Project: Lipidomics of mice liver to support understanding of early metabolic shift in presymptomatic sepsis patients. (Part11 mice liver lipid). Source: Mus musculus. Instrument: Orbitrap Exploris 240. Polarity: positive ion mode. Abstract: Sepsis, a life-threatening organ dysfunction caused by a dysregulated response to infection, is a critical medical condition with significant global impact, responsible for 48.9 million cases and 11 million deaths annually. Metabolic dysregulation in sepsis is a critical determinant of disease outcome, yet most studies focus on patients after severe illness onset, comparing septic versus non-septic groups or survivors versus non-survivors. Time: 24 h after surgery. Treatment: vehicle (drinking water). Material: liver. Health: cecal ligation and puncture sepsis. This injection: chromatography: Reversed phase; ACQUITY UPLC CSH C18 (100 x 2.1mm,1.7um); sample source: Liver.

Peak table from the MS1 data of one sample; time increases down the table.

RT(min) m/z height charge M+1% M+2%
15.54 1015.714 3.1e5 1 83 38
15.54 1036.831 1.7e5 1 72 -
15.55 863.652 1.7e6 1 64 25
15.55 884.770 1.1e6 1 60 -
15.56 999.819 4.1e5 - - -
15.56 745.547 1.8e5 - - -
15.56 869.146 1.7e5 - - -
15.56 481.413 1.7e5 2 95 -
15.58 897.771 2.0e6 - - -
15.58 915.264 1.4e6 2 164 -
15.58 919.262 2.9e5 - - -
15.58 716.521 1.9e5 - - -
15.60 1442.422 2.0e5 1 96 -
15.60 804.707 1.9e5 - - -
15.60 934.879 1.7e5 - - -
15.62 960.801 1.7e6 1 69 -
15.62 948.799 1.3e6 - - -
15.62 935.786 5.7e5 - - -
15.62 796.584 2.2e5 - - -
15.63 748.544 2.6e5 - - -
15.63 1006.720 1.7e5 - - -
15.64 1028.862 2.5e5 1 71 -
15.64 1445.023 2.5e5 1 106 53
15.64 959.785 2.4e5 - - -
15.64 1014.846 2.4e5 1 67 -
15.64 958.785 1.9e5 - - -
15.64 1101.310 1.7e5 2 98 -
15.64 811.602 1.6e5 - - -
15.65 1471.037 9.6e5 1 91 52
15.65 830.724 4.7e5 1 57 -
15.65 985.796 4.2e5 - - -
15.65 1202.334 3.8e5 1 114 -
15.65 203.086 3.7e5 - - -
15.65 733.545 1.9e5 - - -
15.65 662.833 1.6e5 - - -
15.65 743.544 1.6e5 - - -
15.66 835.678 2.2e5 1 57 -
15.66 572.437 2.0e5 - - -
15.67 1475.993 3.0e5 1 84 55
15.67 350.254 1.7e5 - - -
15.68 1010.816 4.6e5 1 83 -
15.69 973.726 1.3e6 1 67 -
15.69 989.699 1.2e6 1 66 -
15.69 994.786 1.1e6 1 80 -
15.69 1024.832 8.2e5 1 72 -
15.69 1015.715 5.1e5 1 73 -
15.69 999.741 4.9e5 1 71 28
15.69 1050.848 2.5e5 1 89 -
15.69 1036.832 2.0e5 1 71 -
15.70 856.738 4.4e5 1 61 -
15.70 740.676 3.3e5 1 54 -
15.70 1022.815 2.0e5 1 67 -
15.70 790.588 1.8e5 - - -
15.70 797.741 1.7e5 - - -
15.71 952.274 1.4e6 2 176 -
15.71 766.692 2.5e5 1 57 -
15.71 861.694 2.3e5 1 68 -
15.71 796.739 2.1e5 - - -
15.71 771.647 1.8e5 - - -
15.73 1304.442 1.9e5 1 126 -
15.73 822.751 1.8e5 1 49 -
15.74 882.755 4.6e5 1 76 -
15.74 887.709 2.7e5 1 59 -
15.75 797.663 1.2e6 1 53 14
15.75 813.637 6.1e5 1 48 22
15.75 911.712 2.7e5 1 51 -
15.76 848.769 1.3e6 1 58 15
15.76 834.755 5.1e5 1 55 -
15.76 906.754 4.3e5 1 76 -
15.77 951.741 1.8e6 1 63 -
15.77 1002.848 1.6e6 1 62 32
15.77 967.714 1.4e6 1 68 31
15.78 839.654 1.3e6 1 48 18
15.78 860.770 1.2e6 1 59 -
15.78 988.833 8.9e5 1 78 -
15.79 932.769 3.5e5 1 77 -
15.79 1001.758 2.0e5 1 90 -
15.80 637.018 2.8e5 - - -
15.80 1017.730 2.3e5 1 72 -
15.80 720.874 1.9e5 3 71 -
15.81 996.801 5.4e5 1 66 -
15.81 862.777 2.7e5 - - -
15.81 724.538 1.8e5 - - -
15.81 1052.866 1.7e5 - - -
15.82 970.785 2.0e6 1 74 -
15.82 949.726 1.1e6 1 69 -
15.82 1000.831 8.3e5 1 66 -
15.82 965.700 7.8e5 1 72 -
15.82 975.742 7.2e5 1 78 26
15.82 1026.847 5.6e5 1 63 35
15.82 991.716 5.5e5 1 72 58
15.82 986.818 5.1e5 - - -
15.82 998.813 4.7e5 1 72 -
15.82 1012.833 3.3e5 1 78 -
15.84 701.526 2.3e5 - - -
15.85 1278.353 4.5e5 - - -
15.85 1276.353 3.0e5 - - -
15.85 933.669 2.5e5 1 94 -
15.85 533.280 1.7e5 - - -
15.86 778.913 3.7e5 - - -
15.86 720.537 2.6e5 - - -
15.86 942.833 2.4e5 - - -
15.87 989.282 1.6e6 2 174 -
15.87 868.739 1.6e6 1 77 -
15.87 910.785 7.8e5 1 82 -
15.87 986.701 3.4e5 - - -
15.87 810.755 2.9e5 - - -
15.87 781.579 2.9e5 - - -
15.87 473.377 1.9e5 - - -
15.87 752.748 1.9e5 - - -
15.87 823.101 1.6e5 - - -
15.88 980.861 1.0e6 1 59 -
15.88 959.685 5.4e5 1 87 53
15.88 897.680 4.6e5 - - -
15.88 963.695 3.4e5 - - -
15.88 227.450 2.8e5 - - -
15.88 691.507 2.1e5 - - -
15.88 740.554 2.1e5 - - -
15.88 681.845 1.8e5 - - -
15.89 203.086 7.8e5 - - -
15.89 966.849 7.7e5 1 67 -
15.89 438.379 3.6e5 - - -
15.89 804.489 3.1e5 - - -
15.89 224.196 2.6e5 - - -
15.89 701.859 2.1e5 - - -
15.89 368.425 1.9e5 - - -
15.90 908.772 4.0e5 1 75 -
15.90 283.175 2.7e5 - - -
15.90 426.343 2.6e5 - - -
15.90 760.463 2.5e5 - - -
15.90 759.902 2.5e5 - - -
15.90 774.564 1.8e5 - - -
15.90 331.248 1.8e5 - - -
15.91 683.601 1.5e6 1 67 19
15.91 934.786 3.6e5 1 75 -
15.91 868.644 3.5e5 - - -
15.91 726.643 3.5e5 1 73 -
15.91 770.705 3.2e5 - - -
15.91 720.873 2.2e5 - - -
15.91 752.560 1.7e5 - - -
15.92 993.727 3.6e5 - - -
15.92 570.458 3.3e5 - - -
15.92 528.411 2.6e5 - - -
15.92 558.422 2.6e5 - - -
15.92 704.516 2.4e5 - - -
15.92 1010.704 2.4e5 - - -
15.92 778.580 2.3e5 - - -
15.92 987.813 2.2e5 - - -
15.92 836.957 2.0e5 - - -
15.92 694.519 2.0e5 - - -
15.92 927.187 2.0e5 - - -
15.92 672.411 1.8e5 - - -
15.94 832.738 1.1e6 1 40 23
15.94 973.803 9.5e5 - - -
15.94 806.722 3.5e5 - - -
15.94 807.726 3.0e5 - - -
15.94 889.805 2.7e5 - - -
15.94 1028.864 2.3e5 - - -
15.95 810.602 2.5e5 - - -
15.95 750.555 2.0e5 - - -
15.95 495.428 1.8e5 - - -
15.96 837.694 3.3e5 1 49 -
15.96 977.760 2.7e5 - - -
15.96 741.653 2.0e5 - - -
15.97 484.384 2.4e5 - - -
15.97 853.668 1.8e5 - - -
15.98 915.821 5.3e5 - - -
15.99 858.754 1.8e6 1 65 -
15.99 721.553 1.0e6 1 45 13
15.99 863.710 9.7e5 1 59 18
15.99 879.684 5.4e5 1 60 22
16.00 884.770 1.8e6 1 61 -
16.00 1026.293 1.1e6 - - -
16.00 905.699 6.1e5 1 57 25
16.00 685.436 2.1e5 1 56 -
16.01 889.725 1.0e6 1 64 17
16.04 970.734 1.0e6 1 40 -
16.04 1352.373 3.7e5 1 69 50
16.04 1350.372 2.2e5 1 121 -
16.05 953.757 1.9e6 1 64 25
16.05 1004.864 1.8e6 1 67 37
16.05 990.848 8.8e5 1 71 -
16.05 910.783 3.2e5 - - -
16.05 799.678 2.9e5 1 73 -
16.05 216.923 2.4e5 - - -
16.05 836.770 2.1e5 - - -
16.06 794.723 7.9e5 1 54 29
16.06 768.708 6.1e5 1 49 -
16.06 963.813 4.4e5 - - -
16.06 937.798 3.9e5 - - -
16.06 824.770 3.9e5 1 62 -
16.06 995.733 2.3e5 1 76 -
16.07 850.781 5.3e5 1 64 -
16.07 934.785 3.0e5 1 85 -
16.07 999.819 1.6e5 - - -
16.09 862.786 1.1e6 1 58 23
16.09 841.668 1.0e6 1 63 22
16.09 226.951 4.0e5 - - -
16.09 356.909 1.7e5 - - -
16.10 540.447 2.3e5 - - -
